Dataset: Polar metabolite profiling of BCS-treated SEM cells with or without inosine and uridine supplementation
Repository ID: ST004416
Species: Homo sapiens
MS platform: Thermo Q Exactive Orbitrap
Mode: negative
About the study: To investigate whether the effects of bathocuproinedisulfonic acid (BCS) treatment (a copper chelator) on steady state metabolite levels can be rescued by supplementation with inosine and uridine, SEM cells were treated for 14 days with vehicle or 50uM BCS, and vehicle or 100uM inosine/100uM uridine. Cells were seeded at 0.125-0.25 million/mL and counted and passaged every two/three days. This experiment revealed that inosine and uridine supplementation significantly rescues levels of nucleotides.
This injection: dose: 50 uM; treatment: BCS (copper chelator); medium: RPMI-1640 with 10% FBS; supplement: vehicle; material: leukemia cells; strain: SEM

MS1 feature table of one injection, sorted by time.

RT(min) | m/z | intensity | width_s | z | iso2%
9.31 | 251.018 | 2.0e5 | 25 | - | -
9.31 | 156.014 | 1.3e5 | 34 | - | -
9.31 | 102.263 | 1.1e5 | 10 | - | -
9.33 | 281.028 | 3.6e5 | 16 | - | -
9.33 | 635.043 | 3.2e5 | 13 | - | -
9.33 | 191.037 | 1.9e5 | 16 | - | -
9.33 | 147.042 | 1.8e5 | 13 | - | -
9.33 | 422.062 | 1.2e5 | 13 | - | -
9.35 | 112.014 | 9.0e5 | 25 | 1 | -
9.35 | 209.020 | 4.4e5 | 19 | - | -
9.35 | 208.047 | 4.2e5 | 20 | - | -
9.35 | 412.051 | 3.2e5 | 17 | - | -
9.35 | 172.026 | 2.2e5 | 35 | - | -
9.35 | 279.947 | 2.0e5 | 21 | - | -
9.35 | 251.041 | 1.9e5 | 35 | - | -
9.35 | 351.093 | 1.7e5 | 49 | - | -
9.35 | 186.954 | 1.7e5 | 13 | - | -
9.35 | 194.028 | 1.6e5 | 22 | - | -
9.35 | 584.124 | 1.5e5 | 17 | - | -
9.35 | 440.073 | 1.5e5 | 36 | - | -
9.35 | 283.067 | 1.3e5 | 7 | - | -
9.35 | 72.017 | 1.2e5 | 10 | - | -
9.35 | 405.048 | 1.2e5 | 9 | - | -
9.35 | 367.973 | 1.0e5 | 12 | - | -
9.35 | 129.029 | 1.0e5 | 8 | - | -
9.35 | 146.977 | 9.4e4 | 8 | - | -
9.37 | 441.069 | 5.0e5 | 45 | - | -
9.37 | 129.025 | 4.6e5 | 22 | - | -
9.37 | 129.016 | 4.5e5 | 16 | - | -
9.37 | 147.020 | 2.6e5 | 28 | - | -
9.37 | 129.032 | 1.9e5 | 13 | - | -
9.37 | 108.005 | 1.9e5 | 10 | - | -
9.37 | 422.004 | 1.2e5 | 24 | - | -
9.37 | 199.171 | 1.2e5 | 38 | - | -
9.37 | 202.036 | 1.1e5 | 24 | - | -
9.37 | 301.018 | 1.0e5 | 10 | - | -
9.37 | 175.042 | 9.9e4 | 10 | - | -
9.38 | 193.036 | 3.2e5 | 40 | - | -
9.38 | 72.993 | 2.9e5 | 24 | - | -
9.38 | 191.014 | 2.7e5 | 15 | - | -
9.38 | 615.016 | 2.4e5 | 15 | - | -
9.38 | 454.090 | 1.5e5 | 20 | - | -
9.38 | 336.327 | 1.1e5 | 16 | - | -
9.40 | 233.011 | 4.4e5 | 19 | - | -
9.40 | 455.084 | 3.8e5 | 14 | - | -
9.40 | 422.987 | 2.2e5 | 14 | - | -
9.40 | 633.026 | 2.1e5 | 10 | - | -
9.40 | 294.993 | 2.0e5 | 42 | - | -
9.40 | 184.026 | 1.1e5 | 7 | - | -
9.40 | 232.946 | 1.1e5 | 10 | - | -
9.42 | 399.042 | 1.2e6 | 17 | 1 | -
9.42 | 417.052 | 1.1e6 | 15 | - | -
9.42 | 440.998 | 8.4e5 | 15 | 1 | -
9.42 | 189.022 | 3.4e5 | 17 | - | -
9.42 | 439.034 | 2.1e5 | 10 | - | -
9.42 | 116.037 | 1.6e5 | 28 | - | -
9.42 | 232.015 | 1.3e5 | 22 | - | -
9.42 | 368.008 | 1.3e5 | 10 | - | -
9.42 | 335.073 | 1.3e5 | 12 | - | -
9.42 | 131.017 | 8.8e4 | 5 | - | -
9.42 | 315.035 | 8.3e4 | 9 | - | -
9.44 | 205.000 | 2.9e5 | 48 | - | -
9.44 | 238.979 | 1.9e5 | 45 | - | -
9.44 | 129.060 | 1.5e5 | 13 | - | -
9.44 | 442.072 | 1.3e5 | 12 | - | -
9.46 | 421.024 | 3.8e5 | 19 | - | -
9.46 | 456.993 | 1.3e5 | 13 | - | -
9.46 | 129.040 | 1.3e5 | 15 | - | -
9.46 | 531.083 | 1.1e5 | 17 | - | -
9.46 | 381.005 | 9.9e4 | 7 | - | -
9.46 | 82.030 | 9.4e4 | 8 | - | -
9.46 | 130.089 | 7.2e4 | 10 | - | -
9.48 | 415.036 | 1.3e6 | 13 | 1 | -
9.48 | 304.982 | 1.9e5 | 12 | - | -
9.48 | 518.975 | 1.4e5 | 19 | - | -
9.48 | 135.972 | 9.8e4 | 10 | - | -
9.48 | 176.033 | 9.4e4 | 29 | - | -
9.48 | 229.012 | 8.8e4 | 10 | - | -
9.50 | 437.019 | 3.7e5 | 14 | - | -
9.50 | 119.000 | 3.7e5 | 17 | - | -
9.50 | 205.160 | 1.4e5 | 38 | - | -
9.50 | 202.008 | 1.3e5 | 20 | - | -
9.50 | 393.067 | 9.8e4 | 15 | - | -
9.50 | 284.267 | 6.7e4 | 13 | - | -
9.52 | 138.987 | 1.2e6 | 5 | - | -
9.52 | 175.034 | 1.2e6 | 5 | - | -
9.52 | 503.054 | 1.0e6 | 5 | - | -
9.52 | 175.018 | 1.0e6 | 16 | - | -
9.52 | 320.062 | 9.5e5 | 8 | - | -
9.52 | 307.989 | 7.5e5 | 5 | - | -
9.52 | 229.987 | 6.6e5 | 8 | - | -
9.52 | 397.964 | 6.2e5 | 5 | - | -
9.52 | 602.987 | 5.9e5 | 10 | 1 | -
9.52 | 364.054 | 5.3e5 | 9 | - | -
9.52 | 294.083 | 5.1e5 | 5 | - | -
9.52 | 308.981 | 4.9e5 | 5 | - | -
9.52 | 362.042 | 4.6e5 | 16 | - | -
9.52 | 426.937 | 3.7e5 | 8 | - | -
9.52 | 174.965 | 3.7e5 | 7 | - | -
9.52 | 383.065 | 3.1e5 | 5 | - | -
